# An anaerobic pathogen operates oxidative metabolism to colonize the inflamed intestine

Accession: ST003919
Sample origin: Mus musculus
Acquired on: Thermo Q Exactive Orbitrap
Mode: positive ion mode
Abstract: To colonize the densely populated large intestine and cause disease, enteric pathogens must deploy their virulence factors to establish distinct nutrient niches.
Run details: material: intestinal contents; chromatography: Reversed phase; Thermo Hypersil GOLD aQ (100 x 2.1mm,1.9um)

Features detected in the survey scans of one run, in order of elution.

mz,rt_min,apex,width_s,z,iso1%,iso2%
307.1499,1.15,3.6e6,3,1,13,-
282.1197,1.15,2.8e6,2,-,-,-
333.1404,1.15,2.7e6,8,1,19,-
336.1400,1.15,2.7e6,3,1,15,-
246.1813,1.15,2.2e6,2,1,13,-
455.1884,1.15,2.1e6,2,1,23,-
435.1358,1.15,1.7e6,3,-,-,-
300.1289,1.15,1.5e6,4,-,-,-
252.1707,1.15,1.4e6,2,-,-,-
123.0553,1.15,1.3e6,2,-,-,-
324.1299,1.15,1.2e6,3,-,-,-
374.2034,1.15,1.1e6,2,-,-,-
496.1778,1.15,9.2e5,3,-,-,-
217.1297,1.15,7.2e6,2,1,8,-
432.1723,1.15,2.0e6,3,1,18,-
520.1885,1.15,1.7e6,3,-,-,-
309.1292,1.15,1.6e6,3,-,-,-
506.1728,1.15,1.5e6,4,-,-,-
206.1024,1.15,1.2e6,5,-,-,-
493.1413,1.15,1.2e6,3,-,-,-
168.0656,1.15,1.0e6,4,-,-,-
314.1234,1.15,9.7e5,2,-,-,-
217.1548,1.15,9.7e5,2,-,-,-
358.1351,1.15,9.6e5,8,-,-,-
384.1502,1.15,8.9e5,5,-,-,-
292.1027,1.15,8.0e6,3,1,13,-
174.0875,1.15,4.9e6,3,1,8,-
348.1765,1.15,3.3e6,3,-,-,-
277.1394,1.15,3.1e6,2,1,15,-
317.1456,1.15,2.9e6,2,1,14,-
389.1666,1.15,1.4e6,2,-,-,-
228.1456,1.15,1.2e6,2,-,-,-
211.0814,1.15,1.0e6,2,-,-,-
255.1340,1.16,1.8e6,2,-,-,-
246.1449,1.16,1.6e6,2,-,-,-
160.1333,1.16,1.6e6,2,-,-,-
102.0915,1.16,1.3e6,3,-,-,-
286.1510,1.16,9.8e5,3,-,-,-
121.0396,1.16,8.9e5,2,-,-,-
189.1235,1.16,8.3e6,2,1,10,-
306.1296,1.16,7.4e6,3,1,12,-
132.1132,1.16,6.0e6,2,-,-,-
186.0875,1.16,4.5e6,3,1,7,-
363.1509,1.16,3.3e6,3,1,13,-
144.6053,1.16,1.8e6,2,-,-,-
393.1615,1.16,1.8e6,3,-,-,-
331.1612,1.16,1.7e6,3,-,-,-
462.1831,1.16,1.5e6,3,-,-,-
180.1000,1.16,1.1e6,2,-,-,-
535.1996,1.16,9.6e5,3,-,-,-
188.1157,1.16,8.9e5,2,-,-,-
166.1208,1.16,8.5e5,2,-,-,-
146.0925,1.17,6.4e6,2,1,6,5
276.1191,1.17,6.3e6,3,1,12,-
230.1137,1.17,5.8e6,2,1,10,-
203.1027,1.17,5.7e6,2,-,-,-
507.1572,1.17,5.3e6,2,1,17,-
219.1341,1.17,4.9e6,2,1,10,-
421.1565,1.17,4.3e6,3,1,16,-
364.1349,1.17,3.8e6,3,1,14,-
446.1517,1.17,3.5e6,2,1,16,-
219.0977,1.17,3.4e6,2,-,-,-
233.1133,1.17,3.1e6,2,-,-,-
288.2030,1.17,3.0e6,2,1,16,-
274.1033,1.17,2.8e6,3,1,15,-
301.1506,1.17,2.5e6,3,-,-,-
478.1781,1.17,2.4e6,3,1,22,-
264.1078,1.17,2.3e6,3,-,-,-
449.1515,1.17,2.2e6,3,1,21,-
290.1347,1.17,2.0e6,3,-,-,-
405.1616,1.17,1.9e6,3,1,22,-
347.1561,1.17,1.7e6,2,-,-,-
203.1392,1.17,1.4e6,2,-,-,-
359.1924,1.17,1.3e6,2,-,-,-
359.1197,1.17,1.1e6,4,-,-,-
420.1725,1.17,1.1e6,6,-,-,-
275.1350,1.17,1.1e6,3,-,-,-
186.1126,1.17,1.0e6,2,-,-,-
303.1551,1.17,9.6e5,2,-,-,-
274.1874,1.17,8.9e5,2,-,-,-
479.1621,1.17,8.6e5,5,-,-,-
130.0976,1.17,8.5e6,2,-,-,-
156.0656,1.17,4.7e6,2,1,8,-
145.1337,1.17,3.0e6,2,-,-,-
130.0864,1.17,2.9e6,6,-,-,-
275.1237,1.17,1.4e6,3,-,-,-
273.1194,1.17,1.0e6,3,-,-,-
192.1596,1.18,3.5e6,3,1,9,-
322.1609,1.18,1.3e6,3,-,-,-
80.1313,1.18,8.6e6,2,1,6,-
162.0762,1.18,5.9e6,2,-,-,-
125.1302,1.18,1.6e6,2,-,-,-
302.0983,1.18,1.2e6,10,-,-,-
280.1391,1.18,4.0e6,3,1,14,-
244.1293,1.18,2.7e6,3,1,12,-
409.1817,1.18,2.3e6,3,1,18,-
119.0833,1.18,1.6e6,2,-,-,-
328.1602,1.18,1.2e6,2,-,-,-
217.0821,1.18,1.1e6,4,-,-,-
456.2077,1.18,1.1e6,2,-,-,-
